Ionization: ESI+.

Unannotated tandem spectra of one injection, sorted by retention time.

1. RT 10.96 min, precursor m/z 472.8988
**Strong [above 33% of base peak]** 200.9511
**Medium [8-33%]** 208.8816, 225.0576, 226.9502, 242.9270, 288.9229, 294.9085, 294.9219, 336.9252, 407.0193, 413.2706, 420.8853
**Weak [below 8%]** 200.9816, 202.8811, 218.9155, 226.0544, 226.0921, 305.9592, 322.8297, 351.1870, 419.2694, 445.0949

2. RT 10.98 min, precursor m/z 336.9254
**Strong [above 33% of base peak]** 225.0576
**Medium [8-33%]** 200.8605, 200.9516, 203.0665, 228.9414, 236.8890, 252.9402, 267.1178, 268.0819, 271.8749, 281.2018, 293.0371, 295.9267, 303.9222, 306.9775, 309.8568, 311.0389, 323.1626, 323.9116, 329.0535
**Weak [below 8%]** 234.9492, 289.9583

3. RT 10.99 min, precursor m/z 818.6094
**Strong [above 33% of base peak]** 226.9502, 818.6136
**Medium [8-33%]** 200.9495, 226.9734, 336.9252
**Weak [below 8%]** 200.9734, 246.9467, 273.9410, 294.9367, 336.9381, 361.0171, 362.9203, 362.9393, 404.9316, 480.2284, 488.8735, 521.9570, 532.9116, 724.9468, 761.7180, 761.8262, 762.8422

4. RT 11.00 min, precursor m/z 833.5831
**Strong [above 33% of base peak]** 226.9512, 833.5884
**Medium [8-33%]** 198.9529, 200.9503, 218.9200, 226.9680, 267.9241, 278.9076, 284.9636, 352.8927, 378.8942, 628.8708, 700.8265, 831.6762
**Weak [below 8%]** 216.9151, 256.9599, 420.8978, 431.9095, 451.8997, 498.9014, 590.0498, 634.8710

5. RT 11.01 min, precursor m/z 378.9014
**Strong [above 33% of base peak]** 195.1225, 208.8828, 242.9312, 250.0862, 280.9037, 295.9225, 295.9386, 313.2086, 319.9564, 322.9508, 337.9778
**Medium [8-33%]** 195.0006, 195.1695, 198.8889, 203.8919, 218.8679, 219.0627, 236.8913, 310.9950, 313.0284, 363.2573, 377.2153

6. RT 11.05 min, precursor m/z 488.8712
**Strong [above 33% of base peak]** 200.9517, 226.9460, 226.9562, 284.9614, 288.9238
**Medium [8-33%]** 195.1182, 198.9559, 203.0720, 216.9171, 254.9650, 272.9361, 284.9897, 287.7910, 294.9295, 299.9165, 322.9625, 342.8173, 352.8898, 362.9160, 439.0587, 472.1977, 473.9124

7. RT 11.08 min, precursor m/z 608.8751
**Strong [above 33% of base peak]** 200.9511, 226.9519, 336.9267, 404.9105
**Medium [8-33%]** 198.9546, 204.9556, 225.0500, 226.0569, 267.1006, 272.9431, 311.0395, 340.9291, 344.9696, 395.0018, 418.9788, 441.8983, 450.9356, 472.9015, 474.9368, 475.1331, 528.8782
**Weak [below 8%]** 407.0278

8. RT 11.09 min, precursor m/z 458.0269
**Strong [above 33% of base peak]** 198.9511, 226.9507, 232.9216, 240.8967, 252.9681, 275.8929, 328.9620, 441.3213, 444.9981
**Medium [8-33%]** 198.9947, 243.8952, 255.0603, 256.9659, 269.1708, 272.9874, 274.9174, 345.1231, 359.9870, 364.9398, 403.7618, 430.1849, 435.9765

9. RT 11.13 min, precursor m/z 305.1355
**Strong [above 33% of base peak]** 245.1214, 246.1188
**Medium [8-33%]** 200.0932, 203.0010, 203.0730, 203.1232, 208.8817, 213.1243, 215.1112, 218.8702, 220.9496, 226.1680, 231.0633, 238.9101, 239.0544, 244.1224, 247.1285, 261.9912, 264.9401, 265.1300, 265.9001, 303.1731

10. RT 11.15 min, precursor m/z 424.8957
**Strong [above 33% of base peak]** 245.1181
**Medium [8-33%]** 203.0719, 220.9364, 239.1465, 246.1163, 246.1194, 288.9201
**Weak [below 8%]** 218.9180, 226.9499, 240.1500, 245.1444, 246.1380, 247.1237, 268.9724, 288.9556, 290.9001, 305.1752, 324.3222, 337.8756, 355.9941, 356.9788, 365.1416

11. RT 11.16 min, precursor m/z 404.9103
**Strong [above 33% of base peak]** 200.9535, 311.0434
**Medium [8-33%]** 195.1324, 206.9807, 215.1314, 224.9036, 225.0506, 225.9149, 238.0661, 244.8692, 267.9378, 270.9814, 276.9287, 289.1534, 306.8463, 307.9197, 335.0172, 347.0168, 357.0173, 360.3223, 375.0540, 384.8649

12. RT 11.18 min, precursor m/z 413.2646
**Strong [above 33% of base peak]** 226.9478, 327.0636, 345.0689, 357.1443
**Medium [8-33%]** 206.8952, 208.9591, 211.0066, 220.9359, 225.0781, 242.9757, 268.8770, 283.2643, 285.1457, 294.9348, 298.9496, 316.8861, 325.0201, 331.9227, 335.1938, 346.9171, 391.0702, 411.2152

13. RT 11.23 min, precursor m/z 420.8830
**Strong [above 33% of base peak]** 216.9156, 216.9275, 218.9184, 225.0513, 226.9522, 288.9222, 322.9641, 324.9585, 326.9394, 355.0168
**Medium [8-33%]** 200.9519, 214.9855, 223.1325, 226.9841, 239.1467, 255.0383, 298.9417, 320.8744, 322.9574, 322.9688, 338.9429, 394.0486

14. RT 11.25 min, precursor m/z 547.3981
**Strong [above 33% of base peak]** 305.1383, 306.1411
**Medium [8-33%]** 211.0222, 216.9207, 225.0482, 226.9496, 226.9595, 288.9247, 305.1753, 323.1513, 342.8769, 471.7920
**Weak [below 8%]** 198.9556, 225.0581, 226.8981, 265.0478, 273.9432, 288.9135, 300.8839, 336.8047, 337.1641, 392.9589

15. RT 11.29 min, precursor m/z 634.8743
**Strong [above 33% of base peak]** 226.9513, 362.9256, 430.9114
**Medium [8-33%]** 198.9537, 200.9518, 225.0552, 232.9076, 246.9458, 331.9248, 361.0283
**Weak [below 8%]** 225.0781, 226.9841, 242.9226, 242.9309, 301.2072, 306.8977, 363.1094, 371.8620, 413.2730, 471.8647, 514.8676, 566.8917

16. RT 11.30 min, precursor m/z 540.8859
**Strong [above 33% of base peak]** 200.9520, 226.9498, 336.9237
**Medium [8-33%]** 200.9736, 270.9809, 301.2130, 311.0391, 313.0377, 327.2040, 327.2375, 330.8438, 336.9986, 361.0381, 402.9008, 404.9152, 407.0170
**Weak [below 8%]** 195.1160, 336.8606, 352.9024, 362.0287, 362.9205, 538.3988

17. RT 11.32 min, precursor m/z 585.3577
**Strong [above 33% of base peak]** 200.9496, 225.0488, 226.9531
**Medium [8-33%]** 198.9548, 198.9652, 226.9387, 226.9665, 242.9269, 246.9370, 254.8940, 260.9467, 267.0926, 267.1031, 284.9570, 327.0145, 362.9247, 371.2261, 378.9122, 380.9020, 430.9120, 447.9013, 585.3535

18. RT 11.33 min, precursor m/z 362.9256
**Strong [above 33% of base peak]** 225.0553, 226.9513
**Medium [8-33%]** 204.9161, 226.9678, 227.0252, 244.9027, 258.8785, 259.2506, 275.9075, 289.9427, 290.8479, 293.0397, 294.9216, 294.9348, 295.1898, 307.2190, 316.8752, 323.9529, 325.1001
**Weak [below 8%]** 200.8605, 244.9291, 314.1696

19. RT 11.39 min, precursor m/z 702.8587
**Strong [above 33% of base peak]** 226.9505, 430.9132
**Medium [8-33%]** 200.9502, 225.0507, 336.9285, 362.9267, 566.8784
**Weak [below 8%]** 241.1323, 256.9617, 361.0359, 362.9883, 378.8618, 406.9918, 424.8891, 431.9107, 460.9554, 498.8869, 498.9167, 507.9076, 541.8790, 573.1266, 654.8856

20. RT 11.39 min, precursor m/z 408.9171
**Strong [above 33% of base peak]** 195.1258, 272.9494, 311.0370
**Medium [8-33%]** 195.1417, 195.1545, 196.1352, 204.9591, 216.9224, 226.9543, 231.0941, 250.1748, 270.9431, 274.9413, 279.1545, 281.8928, 291.1900, 320.8782, 343.1835, 360.3160, 379.0319, 380.0329, 407.2097

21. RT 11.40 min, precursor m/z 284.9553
**Strong [above 33% of base peak]** 197.0323, 203.0185, 208.0595, 213.2003, 213.9095, 217.0780, 224.1077, 225.0506, 226.0575, 228.0366, 229.1522, 233.7892, 241.0016, 245.1639, 249.0778, 251.1952, 264.7887, 266.9477, 267.2029, 269.2813, 277.9027, 283.2669

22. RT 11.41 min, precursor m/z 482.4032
**Strong [above 33% of base peak]** 226.9504, 283.1772
**Medium [8-33%]** 216.9232, 225.0454, 225.0550, 230.9842, 278.9678, 284.1738, 302.1102, 312.9607, 345.0742, 347.1766, 361.0561, 366.9731, 386.9941, 389.0657, 389.1895, 416.0471, 465.3872, 465.4691, 480.2230, 480.2754

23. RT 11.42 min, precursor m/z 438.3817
**Strong [above 33% of base peak]** 232.9047, 239.1484
**Medium [8-33%]** 226.9552, 234.9586, 240.1443, 246.9360, 277.1020, 300.8971, 304.9674, 322.8860, 377.9173, 405.3537
**Weak [below 8%]** 239.1728, 256.9413, 282.9218, 294.8664, 298.2433, 325.0118, 344.9013, 366.9310, 368.9365, 409.9403

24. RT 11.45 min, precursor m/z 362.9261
**Strong [above 33% of base peak]** 226.9516
**Medium [8-33%]** 198.0651, 206.8842, 225.0506, 225.0781, 226.0531, 226.9666, 227.7454, 227.8517, 227.9565, 231.0982, 234.9281, 236.0980, 244.9267, 267.1454, 287.1292, 294.8796, 299.2011, 305.1377, 308.9305, 332.4025, 344.2449

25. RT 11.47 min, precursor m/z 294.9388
**Strong [above 33% of base peak]** 203.0737, 225.0543, 226.9543
**Medium [8-33%]** 196.8863, 203.0904, 206.1693, 209.0322, 209.1893, 217.1975, 222.9725, 226.9657, 233.0571, 234.1849, 237.0987, 243.1236, 261.2460, 276.1726, 278.1477, 279.0880, 280.1196, 293.1105, 293.2022

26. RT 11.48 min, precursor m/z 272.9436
**Strong [above 33% of base peak]** 225.0555
**Medium [8-33%]** 196.1331, 203.0817, 209.0587, 213.1087, 217.2088, 219.2395, 221.1180, 226.2233, 235.0783, 237.2260, 245.0609, 250.9429, 256.2033, 271.2039

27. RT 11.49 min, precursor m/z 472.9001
**Strong [above 33% of base peak]** 200.9525
**Medium [8-33%]** 226.9505, 226.9589, 336.9207, 379.0371, 402.9426, 415.9189
**Weak [below 8%]** 198.9503, 208.9282, 210.1408, 219.1284, 225.0506, 241.0277, 255.0138, 270.9835, 285.1017, 294.9155, 335.0284, 348.9587, 369.8662, 413.2572, 455.3443

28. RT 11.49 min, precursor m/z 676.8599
**Strong [above 33% of base peak]** 200.9531, 226.9503, 336.9233, 404.9107
**Medium [8-33%]** 198.9526, 226.9810, 242.9240, 253.9431, 267.9342, 347.8843, 353.0312, 362.9265, 403.0197, 420.8757, 423.0094, 466.8065, 466.8139, 472.8961, 495.2720, 540.9040, 541.8879, 663.4443

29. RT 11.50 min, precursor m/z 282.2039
**Strong [above 33% of base peak]** 203.0701, 250.1762, 280.0989
**Medium [8-33%]** 196.9206, 198.9559, 202.0544, 203.0490, 203.0659, 207.1816, 208.0771, 210.9377, 216.9201, 219.1488, 220.0630, 225.0552, 243.0950, 247.2536, 249.1420, 264.0270, 265.1649, 270.0179, 282.2077

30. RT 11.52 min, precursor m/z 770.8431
**Strong [above 33% of base peak]** 226.9525
**Medium [8-33%]** 227.9533, 362.9315, 430.9156, 498.9050, 634.8779
**Weak [below 8%]** 198.9550, 200.9853, 216.9127, 232.9187, 256.9736, 294.9427, 370.8635, 446.8928, 499.8388, 523.9733, 566.8267, 566.8941, 566.9014, 634.8613, 635.8848, 702.8719

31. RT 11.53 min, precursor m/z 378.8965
**Strong [above 33% of base peak]** 195.1232, 208.8751, 208.8888, 218.8667, 296.9330
**Medium [8-33%]** 204.0886, 219.2259, 223.0365, 226.9538, 231.9087, 232.0953, 233.8594, 242.9518, 249.8698, 251.0467, 252.9451, 256.9904, 270.2468, 276.9796, 301.1452, 306.0904, 333.0489

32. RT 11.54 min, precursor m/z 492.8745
**Strong [above 33% of base peak]** 226.9521, 288.9205
**Medium [8-33%]** 200.9538, 219.1874, 220.9346, 225.0491, 226.9643, 238.9001, 273.8473, 288.9543, 327.0147, 331.9255, 339.0218, 354.8836, 354.8974, 355.8368, 357.1518, 357.9601, 361.0281, 424.9124, 433.9668, 444.9818

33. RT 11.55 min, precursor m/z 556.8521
**Strong [above 33% of base peak]** 225.0521, 226.9511
**Medium [8-33%]** 200.9529, 216.9224, 216.9590, 265.0428, 272.9497, 288.9295, 294.9295, 307.2337, 309.9178, 328.0100, 352.8955, 352.9116, 354.8982, 362.9272, 371.2217, 395.0036, 420.8881, 421.8949, 422.8787, 430.9047

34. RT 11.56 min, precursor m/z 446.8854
**Strong [above 33% of base peak]** 226.9510
**Medium [8-33%]** 218.9132, 225.0115, 225.0873, 242.9242, 243.9669, 244.9291, 263.9797, 271.0099, 283.9759, 293.0345, 312.8957, 319.2148, 322.8188, 327.0157, 342.9368, 356.8033, 362.2718, 366.3008, 399.3843, 416.9062, 419.8934

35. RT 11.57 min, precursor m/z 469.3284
**Strong [above 33% of base peak]** 245.1192, 283.1737
**Medium [8-33%]** 194.9326, 200.9506, 226.9513, 246.1188, 246.1506, 246.9240, 247.1127, 248.9729, 262.9257, 284.1591, 288.9192, 305.9229, 330.9042, 334.9512, 340.8875, 389.9949, 414.3939, 421.0454, 428.1300, 467.2940

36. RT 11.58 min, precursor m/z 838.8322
**Strong [above 33% of base peak]** 226.9516
**Medium [8-33%]** 226.9765, 242.9253, 362.9235, 430.9116
**Weak [below 8%]** 200.9495, 216.9224, 225.0507, 227.9585, 288.9268, 300.8955, 343.2596, 350.8976, 361.9776, 566.8928, 569.9484, 631.7072, 657.8309, 702.8646, 712.9344, 770.8684, 773.8882

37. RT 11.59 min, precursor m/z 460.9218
**Strong [above 33% of base peak]** 198.9559
**Medium [8-33%]** 198.9775, 200.9532, 215.0461, 216.9336, 225.0896, 226.9505, 226.9612, 255.9803, 256.9627, 257.0031, 257.0812, 263.9275, 265.8609, 276.8930, 315.0059, 326.8979, 332.8381, 341.9057, 342.9283, 377.9113, 384.9220

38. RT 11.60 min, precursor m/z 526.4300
**Strong [above 33% of base peak]** 225.0509, 226.9504, 327.1888, 327.1998
**Medium [8-33%]** 229.2160, 246.9167, 255.9124, 272.9462, 283.1738, 305.7986, 312.9363, 325.8154, 328.2045, 334.9209, 341.3511, 350.8801, 350.8934, 361.9821, 392.0638, 404.0572, 423.9623, 481.0493

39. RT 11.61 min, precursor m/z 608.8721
**Strong [above 33% of base peak]** 200.9507, 226.9510, 336.9240, 404.9102
**Medium [8-33%]** 225.0521, 243.9513, 247.0376, 270.9670, 284.7123, 286.9256, 286.9398, 288.9161, 294.9374, 309.2694, 309.2830, 336.9695, 337.9347, 404.9431, 456.9613, 472.8991, 473.9009, 542.9722

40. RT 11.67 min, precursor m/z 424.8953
**Strong [above 33% of base peak]** 245.1175
**Medium [8-33%]** 203.0710, 220.9338, 239.1495, 246.1205, 288.9192, 288.9259
**Weak [below 8%]** 218.9164, 221.9368, 226.9486, 226.9930, 232.9216, 245.1596, 247.1105, 286.1441, 288.9596, 289.9274, 290.8594, 322.9425, 357.1569, 361.0317, 395.0012

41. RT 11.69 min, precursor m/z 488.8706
**Strong [above 33% of base peak]** 226.9518
**Medium [8-33%]** 198.9613, 200.9502, 216.9249, 216.9414, 216.9742, 224.9572, 225.0517, 225.0942, 226.0541, 226.9722, 268.0493, 284.9611, 285.0042, 288.9299, 299.8199, 300.9805, 345.8629, 355.0140, 381.1232, 420.8771, 456.7516

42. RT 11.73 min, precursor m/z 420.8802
**Strong [above 33% of base peak]** 216.9243, 216.9708, 226.9490, 226.9704, 239.1479
**Medium [8-33%]** 218.9098, 218.9283, 220.9268, 224.9404, 242.9446, 253.1545, 282.8953, 294.9348, 304.9933, 316.0691, 325.3430, 338.1008, 367.2448, 380.0630, 395.0062, 397.2976, 406.9665

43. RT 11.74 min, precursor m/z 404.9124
**Strong [above 33% of base peak]** 200.9532
**Medium [8-33%]** 195.0904, 195.1213, 200.9701, 202.0403, 210.1380, 217.0193, 229.8386, 240.8946, 250.9647, 272.0113, 284.9492, 311.0453, 322.0463, 324.8292, 328.0574, 335.1825, 339.0528, 345.1349, 349.1961, 358.8767, 360.3284

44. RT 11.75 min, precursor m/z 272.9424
**Strong [above 33% of base peak]** 225.0522
**Medium [8-33%]** 199.0466, 199.1740, 201.1557, 208.2052, 211.1089, 212.0976, 219.2055, 224.1604, 225.0850, 226.0483, 226.0598, 227.1406, 231.2076, 239.1160, 244.9842, 256.0906, 256.1837, 256.2645
**Weak [below 8%]** 215.9146

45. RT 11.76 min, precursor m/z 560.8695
**Strong [above 33% of base peak]** 200.9531, 220.9325, 225.0520, 226.9520, 288.9146, 288.9302, 356.9116, 424.8948
**Medium [8-33%]** 198.9568, 216.9215, 218.9183, 256.9098, 256.9674, 338.9362, 356.9320, 357.1401, 362.9306, 419.0344, 426.9161, 430.9147, 489.8028, 492.8363

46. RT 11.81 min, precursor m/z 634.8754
**Strong [above 33% of base peak]** 226.9519, 362.9265
**Medium [8-33%]** 225.0549, 430.9107, 498.8981
**Weak [below 8%]** 198.9611, 200.9509, 216.9205, 226.0515, 226.9733, 227.9465, 242.9270, 265.0503, 267.1010, 294.9338, 338.9448, 361.0280, 362.8664, 387.9855, 413.2647, 497.0027, 544.7998

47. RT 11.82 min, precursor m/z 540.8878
**Strong [above 33% of base peak]** 200.9515, 226.9540, 336.9269
**Medium [8-33%]** 242.9246, 257.2501, 262.9088, 268.9435, 268.9527, 270.9842, 284.9570, 288.9206, 288.9711, 294.9365, 311.0353, 327.1994, 330.8470, 335.0365, 336.9592, 350.9891, 362.9201, 404.9052, 404.9231

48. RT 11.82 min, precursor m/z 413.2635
**Strong [above 33% of base peak]** 226.9524, 232.9031, 413.2654
**Medium [8-33%]** 196.9185, 205.1309, 213.1668, 216.9224, 220.9450, 223.0937, 225.0345, 228.0251, 253.9174, 271.1521, 272.9857, 295.9030, 300.8955, 313.8523, 340.9977, 366.9838, 380.7377, 387.9920, 411.1658

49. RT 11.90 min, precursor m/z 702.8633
**Strong [above 33% of base peak]** 226.9532, 430.9113
**Medium [8-33%]** 198.9588, 200.9538, 225.0508, 226.9920, 242.9258, 362.9231, 431.9193, 498.9043, 566.8885
**Weak [below 8%]** 216.9298, 256.9642, 288.9287, 307.0328, 362.9597, 363.9403, 423.0007, 430.9655, 498.9385, 512.8594, 642.9020

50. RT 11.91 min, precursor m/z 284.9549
**Strong [above 33% of base peak]** 196.9572, 197.0882, 198.9516, 201.0710, 204.0624, 216.9185, 219.8701, 220.2039, 226.9699, 232.1816, 241.0895, 241.9555, 245.1208, 251.2388, 252.0815, 255.2192, 255.9926, 267.2054, 268.1295, 269.2110, 270.1135, 283.2128

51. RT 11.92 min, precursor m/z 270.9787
**Strong [above 33% of base peak]** 225.0544
**Medium [8-33%]** 197.1312, 204.9139, 208.0705, 208.0816, 208.2074, 211.0666, 211.0933, 214.0326, 219.1692, 223.1371, 226.9422, 227.1083, 235.9357, 237.1930, 239.0568, 253.1593, 254.1150, 254.2444, 255.1679

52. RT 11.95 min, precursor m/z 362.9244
**Strong [above 33% of base peak]** 225.0467, 226.9492
**Medium [8-33%]** 198.9537, 225.0583, 225.9149, 226.0540, 226.9677, 227.0382, 227.0799, 227.9568, 232.8772, 232.9076, 234.9304, 250.0900, 270.0481, 289.2627, 296.0031, 304.9933, 322.9205, 323.9502, 336.9330, 360.3223

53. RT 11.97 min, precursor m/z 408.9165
**Strong [above 33% of base peak]** 195.1231, 272.9433
**Medium [8-33%]** 195.1631, 220.9359, 225.0512, 226.9503, 236.1968, 248.8642, 260.9467, 266.9352, 270.9821, 273.1233, 280.1580, 306.0154, 311.0355, 312.0811, 339.0162, 339.0370, 341.2720, 362.3272, 382.0172, 407.3302

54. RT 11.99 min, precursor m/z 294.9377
**Strong [above 33% of base peak]** 203.0716, 225.0525, 226.9535
**Medium [8-33%]** 195.1353, 203.1079, 204.9994, 211.1845, 215.0910, 216.9674, 218.0760, 221.1225, 227.9095, 227.9548, 233.0080, 235.0923, 236.9031, 237.0728, 251.9017, 263.2092, 266.9377, 293.1078, 293.1445

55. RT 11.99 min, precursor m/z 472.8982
**Strong [above 33% of base peak]** 200.9506, 226.9533
**Medium [8-33%]** 198.9559, 201.9503, 203.1010, 216.9201, 246.9449, 248.8785, 260.9244, 273.9055, 285.0319, 288.9155, 294.9187, 294.9319, 298.8543, 316.8670, 336.9265, 339.0291, 346.0707, 382.9194, 407.0269, 471.3897

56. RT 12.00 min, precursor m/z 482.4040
**Strong [above 33% of base peak]** 226.9492, 283.1750
**Medium [8-33%]** 198.9604, 218.9517, 220.9314, 261.0926, 264.9506, 284.1797, 288.9256, 290.8586, 293.0423, 305.8467, 325.0203, 350.9948, 361.0210, 387.3194, 387.9794, 407.9838, 443.9943, 447.0140
**Weak [below 8%]** 206.9217, 303.0076

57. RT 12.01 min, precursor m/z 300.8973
**Strong [above 33% of base peak]** 245.1161
**Medium [8-33%]** 195.1139, 196.0945, 200.9733, 203.1428, 218.9834, 229.1012, 232.9800, 234.0303, 236.8984, 238.9077, 243.1768, 246.1692, 247.2392, 263.1174, 263.1298, 267.1854, 267.2304, 277.1274, 283.0454, 285.1301, 298.3596

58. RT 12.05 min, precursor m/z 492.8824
**Strong [above 33% of base peak]** 226.9541, 288.9211
**Medium [8-33%]** 200.9538, 218.9114, 225.0504, 225.0873, 226.0563, 226.9700, 236.1591, 264.8634, 288.0092, 327.0199, 355.0012, 355.0169, 357.1648, 361.0391, 362.9299, 377.8777, 395.0070, 421.0768, 480.9600, 490.8129

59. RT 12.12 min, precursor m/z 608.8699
**Strong [above 33% of base peak]** 200.9505, 226.9501, 336.9261
**Medium [8-33%]** 216.9235, 225.0507, 225.0674, 227.9497, 232.9084, 242.9286, 262.9228, 284.9591, 296.9678, 309.2764, 340.9286, 362.9309, 404.9151, 404.9386, 407.0305, 430.9142, 447.0147, 472.8972, 472.9144

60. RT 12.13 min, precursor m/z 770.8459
**Strong [above 33% of base peak]** 226.9507
**Medium [8-33%]** 225.0554, 226.9724, 242.9279, 362.9268, 430.9156, 498.9025, 566.8991
**Weak [below 8%]** 216.9223, 242.9720, 246.9407, 267.1003, 284.9557, 316.9378, 353.0294, 361.0200, 362.0312, 450.9936, 458.8538, 618.7380, 634.8791, 702.8595

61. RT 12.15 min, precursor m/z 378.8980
**Strong [above 33% of base peak]** 195.1197, 226.9503, 236.8751
**Medium [8-33%]** 197.1269, 201.8837, 204.9183, 226.8915, 230.0081, 237.9008, 241.0419, 256.9806, 263.2664, 267.0953, 267.1378, 267.1578, 279.1110, 293.8946, 296.9294, 299.1720, 351.9821, 362.1756, 365.8615

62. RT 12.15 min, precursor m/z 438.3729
**Strong [above 33% of base peak]** 232.9071, 239.1497, 300.8947
**Medium [8-33%]** 204.9238, 233.0407, 239.1640, 240.1528, 247.0250, 254.9820, 269.9902, 272.9411, 275.8979, 298.9019, 301.2190, 304.9592, 306.1380, 329.8426, 344.9866, 361.9746, 362.0329, 377.8994, 387.4007

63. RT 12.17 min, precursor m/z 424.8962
**Strong [above 33% of base peak]** 245.1177
**Medium [8-33%]** 203.0706, 220.9306, 239.1430, 246.1220, 288.9198
**Weak [below 8%]** 198.0974, 204.0749, 220.9437, 222.0910, 228.9738, 236.9738, 238.9479, 245.1591, 245.1701, 246.1668, 247.1300, 248.9019, 263.1333, 272.9497, 290.9236, 407.3231
